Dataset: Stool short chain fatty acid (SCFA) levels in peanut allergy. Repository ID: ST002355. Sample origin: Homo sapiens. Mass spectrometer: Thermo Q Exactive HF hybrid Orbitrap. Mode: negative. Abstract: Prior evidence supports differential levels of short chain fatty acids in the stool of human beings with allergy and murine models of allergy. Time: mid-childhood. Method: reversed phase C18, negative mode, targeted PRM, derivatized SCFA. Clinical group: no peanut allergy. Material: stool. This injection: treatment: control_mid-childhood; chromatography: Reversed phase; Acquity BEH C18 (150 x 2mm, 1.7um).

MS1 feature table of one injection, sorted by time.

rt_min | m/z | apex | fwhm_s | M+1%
4.60 | 322.1525 | 1.3e4 | 4 | -
4.60 | 182.9881 | 7.2e3 | 11 | -
4.60 | 470.2528 | 2.0e4 | 3 | -
4.60 | 200.9329 | 6.8e3 | 3 | -
4.61 | 211.8306 | 2.7e4 | 61 | -
4.61 | 221.0041 | 7.0e3 | 12 | -
4.61 | 236.8575 | 6.9e3 | 3 | -
4.62 | 352.1632 | 1.2e4 | 3 | -
4.62 | 305.9182 | 1.2e4 | 44 | -
4.62 | 194.8554 | 1.2e4 | 50 | -
4.62 | 277.9370 | 6.8e3 | 7 | -
4.62 | 267.9532 | 6.1e3 | 11 | -
4.62 | 351.9012 | 7.5e3 | 18 | -
4.62 | 254.8924 | 6.6e3 | 4 | -
4.62 | 205.8917 | 5.9e3 | 4 | -
4.63 | 227.1288 | 1.0e4 | 3 | -
4.63 | 373.1160 | 8.3e3 | 3 | -
4.63 | 223.9180 | 7.8e3 | 8 | -
4.63 | 307.9167 | 7.2e3 | 7 | -
4.63 | 327.8598 | 7.0e3 | 5 | -
4.63 | 204.9928 | 6.3e3 | 4 | -
4.63 | 248.9001 | 8.9e3 | 4 | -
4.63 | 298.9405 | 6.2e3 | 4 | -
4.63 | 239.0147 | 5.8e3 | 1 | -
4.64 | 235.9905 | 3.4e4 | 5 | -
4.64 | 207.9842 | 1.2e4 | 5 | -
4.64 | 257.0057 | 6.9e3 | 6 | -
4.64 | 330.8391 | 9.4e3 | 2 | -
4.64 | 185.0273 | 9.1e3 | 6 | -
4.64 | 174.8284 | 8.8e3 | 4 | -
4.64 | 171.0269 | 6.8e3 | 6 | -
4.65 | 180.9230 | 1.0e4 | 13 | -
4.65 | 222.9835 | 6.5e3 | 1 | -
4.65 | 353.8574 | 1.2e4 | 4 | -
4.65 | 339.1314 | 9.2e3 | 3 | -
4.65 | 191.9312 | 7.9e3 | 4 | -
4.65 | 219.0085 | 6.8e3 | 3 | -
4.65 | 214.0485 | 6.8e3 | 5 | -
4.65 | 324.8826 | 6.1e3 | 5 | -
4.66 | 161.0449 | 1.0e4 | 16 | -
4.66 | 159.0655 | 9.9e3 | 88 | -
4.66 | 336.8912 | 6.0e3 | 7 | -
4.66 | 243.8784 | 5.9e3 | 2 | -
4.66 | 159.9384 | 1.0e4 | 45 | -
4.66 | 259.8825 | 8.0e3 | 17 | -
4.66 | 181.8384 | 7.5e3 | 6 | -
4.67 | 239.1229 | 1.0e4 | 7 | -
4.67 | 191.0190 | 7.9e3 | 6 | -
4.67 | 225.8461 | 7.0e3 | 8 | -
4.67 | 247.8850 | 6.1e3 | 5 | -
4.67 | 323.9011 | 7.7e3 | 16 | -
4.67 | 248.9189 | 6.1e3 | 1 | -
4.67 | 342.0947 | 2.1e4 | 4 | -
4.68 | 235.8611 | 3.3e4 | 4 | -
4.68 | 154.8978 | 8.2e3 | 8 | -
4.68 | 239.0147 | 7.2e3 | 2 | -
4.68 | 228.9940 | 7.2e3 | 17 | -
4.68 | 157.9305 | 6.9e3 | 12 | -
4.68 | 256.8221 | 5.9e3 | 7 | -
4.68 | 248.9804 | 5.9e3 | 2 | -
4.68 | 269.9263 | 1.3e4 | 57 | -
4.68 | 329.9376 | 8.4e3 | 5 | -
4.68 | 298.9405 | 6.8e3 | 2 | -
4.68 | 187.0971 | 6.5e3 | 3 | -
4.68 | 366.8703 | 6.3e3 | 2 | -
4.69 | 195.9273 | 6.9e3 | 6 | -
4.69 | 198.9223 | 1.2e4 | 26 | -
4.69 | 266.9242 | 6.6e3 | 3 | -
4.69 | 229.9011 | 5.9e3 | 2 | -
4.69 | 198.8945 | 5.9e3 | 2 | -
4.70 | 211.9181 | 6.1e3 | 17 | -
4.70 | 252.8838 | 6.0e3 | 7 | -
4.70 | 353.8572 | 1.1e4 | 4 | -
4.70 | 273.8848 | 7.2e3 | 6 | -
4.70 | 425.1324 | 1.3e4 | 4 | -
4.70 | 225.0618 | 6.9e3 | 4 | -
4.70 | 276.9224 | 5.8e3 | 9 | -
4.71 | 254.0785 | 9.7e3 | 3 | -
4.71 | 441.0135 | 8.0e3 | 3 | -
4.71 | 227.9668 | 6.9e3 | 4 | -
4.71 | 231.8633 | 6.6e3 | 4 | -
4.71 | 301.8049 | 6.2e3 | 3 | -
4.71 | 235.9905 | 3.3e4 | 4 | -
4.71 | 207.9842 | 1.3e4 | 4 | -
4.71 | 174.9969 | 7.5e3 | 10 | -
4.71 | 393.8501 | 5.9e3 | 5 | -
4.72 | 443.0105 | 9.4e3 | 2 | -
4.72 | 369.9062 | 7.7e3 | 5 | -
4.72 | 231.8713 | 7.6e3 | 8 | -
4.72 | 383.8575 | 6.0e3 | 6 | -
4.72 | 375.8629 | 5.8e3 | 3 | -
4.72 | 254.0977 | 2.5e4 | 5 | -
4.72 | 232.9149 | 2.2e4 | 8 | -
4.72 | 214.0485 | 6.4e3 | 2 | -
4.72 | 200.9329 | 6.2e3 | 5 | -
4.72 | 307.9167 | 6.1e3 | 8 | -
4.73 | 353.8569 | 1.1e4 | 5 | -
4.73 | 334.8811 | 7.0e3 | 4 | -
4.73 | 246.0288 | 6.1e3 | 2 | -
4.73 | 330.8392 | 6.1e3 | 2 | -
4.73 | 235.8607 | 3.1e4 | 2 | -
4.73 | 181.1539 | 1.2e4 | 3 | -
4.73 | 180.9230 | 1.1e4 | 15 | -
4.73 | 171.0269 | 6.2e3 | 1 | -
4.74 | 251.0788 | 1.6e4 | 4 | -
4.74 | 219.0085 | 8.0e3 | 26 | -
4.74 | 227.9013 | 7.9e3 | 2 | -
4.74 | 180.8612 | 5.8e3 | 5 | -
4.75 | 344.1005 | 3.3e4 | 3 | 20
4.75 | 207.9849 | 1.1e4 | 2 | -
4.75 | 308.8905 | 6.1e3 | 3 | -
4.75 | 170.9904 | 5.8e3 | 2 | -
4.75 | 340.0109 | 1.1e4 | 3 | -
4.75 | 174.8284 | 6.5e3 | 4 | -
4.76 | 242.8874 | 7.2e3 | 2 | -
4.76 | 218.9885 | 6.4e3 | 3 | -
4.76 | 319.9425 | 6.1e3 | 2 | -
4.76 | 230.9138 | 5.9e3 | 10 | -
4.76 | 427.1477 | 2.2e4 | 3 | -
4.76 | 392.8470 | 9.4e3 | 25 | -
4.76 | 446.9067 | 6.2e3 | 3 | -
4.77 | 200.9978 | 7.5e3 | 14 | -
4.77 | 240.9029 | 6.8e3 | 41 | -
4.77 | 166.9072 | 6.5e3 | 8 | -
4.78 | 207.9842 | 1.0e4 | 4 | -
4.78 | 366.8702 | 5.9e3 | 2 | -
4.78 | 333.9299 | 6.5e3 | 7 | -
4.78 | 191.9308 | 6.3e3 | 6 | -
4.79 | 418.8466 | 7.4e3 | 7 | -
4.79 | 195.9273 | 7.0e3 | 16 | -
4.79 | 152.9777 | 6.1e3 | 2 | -
4.79 | 242.8747 | 9.1e3 | 26 | -
4.79 | 455.2422 | 9.0e3 | 3 | -
4.79 | 202.9971 | 8.8e3 | 79 | -
4.79 | 266.9242 | 6.7e3 | 6 | -
4.79 | 273.8849 | 6.6e3 | 16 | -
4.79 | 255.9513 | 5.9e3 | 4 | -
4.80 | 253.8270 | 7.6e3 | 15 | -
4.80 | 166.8939 | 7.3e3 | 20 | -
4.80 | 346.8024 | 6.7e3 | 5 | -
4.80 | 298.9405 | 6.3e3 | 17 | -
4.80 | 372.9041 | 8.1e3 | 10 | -
4.80 | 259.9341 | 6.9e3 | 11 | -
4.80 | 236.0029 | 6.9e3 | 3 | -
4.81 | 235.9886 | 2.3e4 | 2 | -
4.81 | 429.8603 | 6.3e3 | 15 | -
4.81 | 191.0189 | 8.4e3 | 3 | -
4.81 | 336.8912 | 6.3e3 | 5 | -
4.81 | 265.9511 | 6.2e3 | 6 | -
4.81 | 387.8345 | 6.1e3 | 2 | -
4.81 | 171.0269 | 6.0e3 | 1 | -
4.81 | 245.1607 | 1.0e4 | 26 | -
4.81 | 266.8551 | 6.2e3 | 5 | -
4.82 | 235.8623 | 3.3e4 | 8 | -
4.82 | 262.8926 | 8.8e3 | 50 | -
4.82 | 317.0070 | 7.3e3 | 15 | -
4.82 | 319.8880 | 7.3e3 | 26 | -
4.83 | 353.8550 | 8.9e3 | 10 | -
4.83 | 369.8616 | 6.0e3 | 4 | -
4.83 | 257.0057 | 7.5e3 | 15 | -
4.83 | 194.0568 | 6.0e3 | 5 | -
4.83 | 253.9038 | 5.8e3 | 4 | -
4.84 | 309.0846 | 1.4e4 | 4 | -
4.84 | 268.0579 | 7.7e3 | 3 | -
4.84 | 174.8284 | 6.3e3 | 4 | -
4.84 | 452.9236 | 6.0e3 | 7 | -
4.84 | 182.9768 | 5.9e3 | 5 | -
4.84 | 182.8962 | 6.9e3 | 23 | -
4.84 | 263.8497 | 6.5e3 | 14 | -
4.84 | 342.0948 | 5.8e3 | 2 | -
4.85 | 231.8714 | 8.7e3 | 28 | -
4.85 | 239.1230 | 1.1e4 | 6 | -
4.85 | 204.9367 | 8.0e3 | 36 | -
4.85 | 372.9042 | 7.3e3 | 17 | -
4.85 | 186.8922 | 6.6e3 | 7 | -
4.85 | 191.0193 | 6.1e3 | 4 | -
4.85 | 156.9151 | 6.1e3 | 9 | -
4.86 | 315.1105 | 8.5e3 | 3 | -
4.86 | 266.8511 | 6.7e3 | 2 | -
4.86 | 218.9885 | 6.4e3 | 2 | -
4.86 | 213.1039 | 5.8e3 | 5 | -
4.86 | 235.9903 | 3.3e4 | 10 | -
4.86 | 174.9965 | 8.6e3 | 10 | -
4.86 | 248.9189 | 7.1e3 | 23 | -
4.86 | 225.8460 | 6.4e3 | 7 | -
4.86 | 255.9513 | 6.3e3 | 2 | -
4.86 | 238.8701 | 6.3e3 | 2 | -
4.87 | 207.9840 | 1.3e4 | 10 | -
4.87 | 199.8508 | 7.3e3 | 6 | -
4.87 | 264.8895 | 6.5e3 | 16 | -
4.87 | 387.8346 | 6.5e3 | 1 | -
4.87 | 370.8867 | 6.3e3 | 2 | -
4.87 | 369.9062 | 8.0e3 | 20 | -
4.87 | 492.8065 | 7.4e3 | 10 | -
4.87 | 252.9955 | 6.4e3 | 5 | -
4.87 | 185.0815 | 6.0e3 | 5 | -
4.87 | 229.9011 | 6.0e3 | 2 | -
4.88 | 168.9804 | 6.0e3 | 7 | -
4.88 | 375.8629 | 6.7e3 | 9 | -
4.88 | 152.9777 | 5.9e3 | 3 | -
4.88 | 233.9121 | 6.4e3 | 4 | -
4.89 | 295.8821 | 1.1e4 | 12 | -
4.89 | 200.9329 | 6.6e3 | 8 | -
4.89 | 191.0190 | 7.6e3 | 3 | -
4.89 | 307.9168 | 6.5e3 | 4 | -
4.89 | 222.9111 | 6.2e3 | 10 | -
4.90 | 353.8577 | 1.3e4 | 13 | -
4.90 | 346.8023 | 6.9e3 | 6 | -
4.90 | 200.8897 | 6.8e3 | 16 | -
4.90 | 248.9001 | 6.7e3 | 13 | -
4.90 | 308.8905 | 5.8e3 | 8 | -
4.90 | 191.9302 | 7.1e3 | 7 | -
4.90 | 202.9182 | 6.7e3 | 3 | -
4.90 | 273.9236 | 6.7e3 | 3 | -
4.90 | 154.0138 | 6.5e3 | 3 | -
4.91 | 172.8314 | 7.1e3 | 42 | -
4.91 | 288.9369 | 7.8e3 | 13 | -
4.91 | 252.9957 | 6.6e3 | 8 | -
4.91 | 191.0191 | 6.4e3 | 2 | -
4.92 | 436.0331 | 1.0e4 | 3 | -
4.92 | 351.9012 | 7.4e3 | 6 | -
4.92 | 259.8826 | 6.9e3 | 9 | -
4.92 | 455.0521 | 1.1e4 | 3 | -
4.92 | 191.9308 | 8.0e3 | 8 | -
4.92 | 375.0898 | 7.6e3 | 3 | -
4.92 | 239.0147 | 7.0e3 | 6 | -
4.92 | 153.0161 | 5.8e3 | 9 | -
4.93 | 373.0926 | 2.7e4 | 3 | -
4.93 | 405.1035 | 2.3e4 | 4 | -
4.93 | 400.1116 | 1.1e4 | 3 | -
4.93 | 338.1132 | 7.6e3 | 3 | -
4.93 | 254.8924 | 6.7e3 | 5 | -
4.93 | 174.8284 | 6.5e3 | 4 | -
4.94 | 265.9510 | 7.8e3 | 19 | -
4.94 | 429.8604 | 6.2e3 | 5 | -
4.94 | 369.8617 | 5.9e3 | 2 | -
4.94 | 186.9336 | 7.1e3 | 36 | -
4.95 | 255.9513 | 6.2e3 | 3 | -
4.95 | 174.8280 | 7.0e3 | 3 | -
4.95 | 253.9038 | 5.9e3 | 8 | -
4.96 | 375.8630 | 6.6e3 | 3 | -
4.96 | 230.9138 | 6.5e3 | 5 | -
4.96 | 307.9168 | 6.1e3 | 2 | -
4.96 | 251.0150 | 6.4e3 | 2 | -
4.97 | 333.8985 | 9.8e3 | 66 | -
4.97 | 355.8940 | 6.3e3 | 7 | -
4.98 | 387.8346 | 6.8e3 | 4 | -
4.98 | 160.9821 | 6.6e3 | 2 | -
4.98 | 242.0800 | 6.5e3 | 4 | -
4.98 | 203.0135 | 6.2e3 | 2 | -
4.98 | 217.0128 | 7.6e3 | 37 | -
4.98 | 156.9151 | 6.1e3 | 4 | -
4.98 | 334.1163 | 1.3e4 | 3 | -
4.98 | 186.1131 | 1.2e4 | 3 | -
4.98 | 310.0686 | 7.7e3 | 2 | -
4.99 | 235.8610 | 3.0e4 | 9 | -
4.99 | 222.8991 | 6.0e3 | 5 | -
4.99 | 168.9912 | 6.0e3 | 1 | -
4.99 | 154.8977 | 5.9e3 | 4 | -
4.99 | 174.8284 | 5.9e3 | 3 | -
5.00 | 236.0028 | 7.1e3 | 6 | -
5.00 | 418.8466 | 6.7e3 | 27 | -
5.00 | 182.9881 | 6.6e3 | 5 | -
5.00 | 197.0428 | 6.0e3 | 2 | -
5.01 | 273.0172 | 1.8e4 | 2 | -
5.01 | 291.0078 | 1.7e4 | 2 | -
5.01 | 308.9983 | 1.5e4 | 6 | -
5.01 | 276.9920 | 1.2e4 | 3 | -
5.01 | 237.0354 | 8.8e3 | 5 | -
5.01 | 184.0247 | 8.5e3 | 4 | -
5.01 | 221.0041 | 8.2e3 | 22 | -
5.01 | 154.0138 | 8.1e3 | 4 | -
5.01 | 211.9181 | 7.4e3 | 12 | -
5.01 | 232.9149 | 2.3e4 | 16 | -
5.01 | 207.9849 | 1.1e4 | 3 | -
5.01 | 174.9975 | 6.8e3 | 3 | -
5.01 | 229.9011 | 6.6e3 | 12 | -
5.01 | 181.8384 | 6.2e3 | 4 | -
5.01 | 323.9010 | 8.6e3 | 23 | -
5.01 | 164.8355 | 7.1e3 | 35 | -
5.02 | 359.8532 | 7.6e3 | 10 | -
5.02 | 172.9574 | 6.6e3 | 10 | -
5.02 | 187.0972 | 6.2e3 | 5 | -
5.02 | 235.8626 | 3.1e4 | 3 | -
5.02 | 273.9237 | 8.1e3 | 15 | -
5.02 | 266.9242 | 6.0e3 | 8 | -
5.03 | 191.0192 | 9.8e3 | 5 | -
5.03 | 253.8195 | 7.1e3 | 7 | -
5.03 | 191.9306 | 6.5e3 | 5 | -
5.03 | 386.1213 | 5.9e3 | 1 | -
5.03 | 359.8717 | 7.7e3 | 27 | -
5.03 | 199.9360 | 6.9e3 | 12 | -
5.03 | 299.8280 | 6.5e3 | 9 | -
5.03 | 199.8508 | 6.0e3 | 8 | -
5.04 | 272.9252 | 6.3e3 | 5 | -
5.04 | 206.0570 | 1.4e4 | 5 | -
5.04 | 350.0767 | 1.1e4 | 5 | -
5.04 | 428.0930 | 7.4e3 | 4 | -
5.04 | 307.9167 | 6.2e3 | 8 | -
5.04 | 288.9370 | 6.2e3 | 8 | -
5.05 | 228.9029 | 6.9e3 | 7 | -
5.05 | 249.9422 | 6.2e3 | 6 | -
5.05 | 292.0692 | 9.3e3 | 4 | -
5.05 | 174.8284 | 7.8e3 | 5 | -
5.05 | 209.0664 | 6.5e3 | 8 | -
5.05 | 268.8688 | 6.1e3 | 4 | -
5.06 | 351.0953 | 9.7e3 | 4 | -
5.06 | 225.0619 | 6.5e3 | 5 | -
5.06 | 202.9181 | 6.2e3 | 10 | -
5.06 | 235.9909 | 3.0e4 | 6 | -
5.06 | 338.0749 | 1.2e4 | 4 | -
5.06 | 174.9965 | 8.3e3 | 11 | -
5.06 | 314.1000 | 6.1e3 | 2 | -
5.06 | 233.0044 | 6.6e3 | 8 | -
5.06 | 452.9237 | 6.3e3 | 6 | -
5.07 | 334.1163 | 1.2e4 | 3 | -
5.07 | 197.0756 | 7.3e3 | 6 | -
5.07 | 374.9072 | 7.1e3 | 18 | -
5.07 | 187.0383 | 6.5e3 | 16 | -
5.07 | 283.9297 | 7.2e3 | 7 | -
5.08 | 353.8575 | 9.7e3 | 4 | -
5.08 | 492.8063 | 6.9e3 | 7 | -
5.08 | 191.9308 | 6.6e3 | 8 | -
5.08 | 200.9978 | 6.7e3 | 16 | -
5.09 | 346.8023 | 6.4e3 | 10 | -
5.09 | 318.8753 | 6.3e3 | 8 | -
5.09 | 341.9061 | 6.1e3 | 6 | -
5.09 | 394.1374 | 6.7e3 | 2 | -
5.10 | 179.9022 | 6.5e3 | 5 | -
5.10 | 218.8689 | 7.1e3 | 8 | -
5.10 | 272.9251 | 6.3e3 | 10 | -
5.11 | 322.1525 | 1.6e4 | 2 | -
5.11 | 352.1632 | 1.2e4 | 3 | -
5.11 | 330.8391 | 8.0e3 | 5 | -
5.11 | 353.8571 | 1.2e4 | 5 | -
5.12 | 276.9920 | 9.5e3 | 2 | -
5.12 | 344.9795 | 8.2e3 | 2 | -
5.12 | 239.0147 | 6.9e3 | 10 | -
5.12 | 252.8837 | 5.8e3 | 2 | -
5.12 | 235.8616 | 3.0e4 | 2 | -
5.12 | 203.0135 | 5.9e3 | 8 | -
5.12 | 273.8848 | 5.9e3 | 3 | -
5.12 | 237.8879 | 5.9e3 | 2 | -
5.13 | 196.9466 | 1.1e4 | 40 | -
5.13 | 191.0192 | 7.9e3 | 5 | -
5.13 | 184.8968 | 7.6e3 | 8 | -
5.13 | 355.8558 | 6.9e3 | 4 | -
5.13 | 319.8880 | 6.6e3 | 6 | -
5.14 | 166.8939 | 7.2e3 | 5 | -
5.14 | 264.9095 | 7.1e3 | 2 | -
5.14 | 174.8283 | 6.7e3 | 3 | -
5.14 | 240.9109 | 6.7e3 | 9 | -
5.14 | 253.8195 | 6.0e3 | 4 | -
5.14 | 258.8193 | 5.9e3 | 7 | -
5.15 | 237.0354 | 7.7e3 | 12 | -
5.15 | 159.8861 | 7.3e3 | 11 | -
5.15 | 302.9913 | 7.2e3 | 6 | -
5.15 | 175.8867 | 6.5e3 | 3 | -
5.15 | 175.1161 | 1.2e4 | 4 | -
5.15 | 302.9854 | 8.0e3 | 2 | -
5.16 | 235.9904 | 2.9e4 | 5 | -
5.16 | 207.9836 | 1.2e4 | 4 | -
5.16 | 382.0160 | 9.2e3 | 2 | -
5.16 | 217.9586 | 7.6e3 | 4 | -
5.16 | 406.0065 | 7.4e3 | 3 | -
5.16 | 156.9246 | 5.8e3 | 3 | -
5.17 | 387.9442 | 2.2e4 | 4 | -
5.17 | 221.9500 | 1.2e4 | 6 | -
5.17 | 467.0415 | 8.4e3 | 2 | -
5.17 | 222.8991 | 7.6e3 | 6 | -
5.17 | 383.0286 | 6.4e3 | 2 | -
5.17 | 320.8647 | 6.0e3 | 2 | -
5.17 | 361.9677 | 3.3e4 | 4 | -
5.17 | 397.9728 | 1.8e4 | 4 | -
5.17 | 360.9782 | 1.5e4 | 3 | -
5.17 | 389.9411 | 1.4e4 | 4 | -
5.17 | 389.0254 | 1.2e4 | 3 | -
5.17 | 256.8900 | 1.1e4 | 6 | -
5.17 | 348.0567 | 1.1e4 | 3 | -
5.17 | 409.0106 | 8.4e3 | 2 | -
5.17 | 377.0722 | 6.3e3 | 2 | -
5.17 | 432.9919 | 6.3e3 | 1 | -
5.17 | 182.9881 | 6.0e3 | 3 | -
5.17 | 289.9373 | 5.9e3 | 4 | -
5.17 | 475.9892 | 2.5e4 | 4 | -
5.17 | 361.0561 | 2.2e4 | 3 | -
5.17 | 221.9209 | 1.3e4 | 5 | -
5.17 | 323.0347 | 1.2e4 | 4 | -
5.17 | 377.0597 | 9.3e3 | 3 | -
5.17 | 396.9543 | 9.3e3 | 3 | -
5.17 | 398.9518 | 8.6e3 | 3 | -
5.17 | 399.9699 | 7.5e3 | 2 | -
5.17 | 253.8270 | 6.8e3 | 8 | -
5.17 | 182.8962 | 6.7e3 | 15 | -
5.17 | 461.0250 | 6.1e3 | 3 | -
5.18 | 254.8924 | 1.9e4 | 5 | -
5.18 | 365.0040 | 1.6e4 | 4 | -
5.18 | 362.9758 | 1.3e4 | 3 | -
5.18 | 367.0432 | 8.8e3 | 2 | -
5.18 | 353.8565 | 8.5e3 | 7 | -
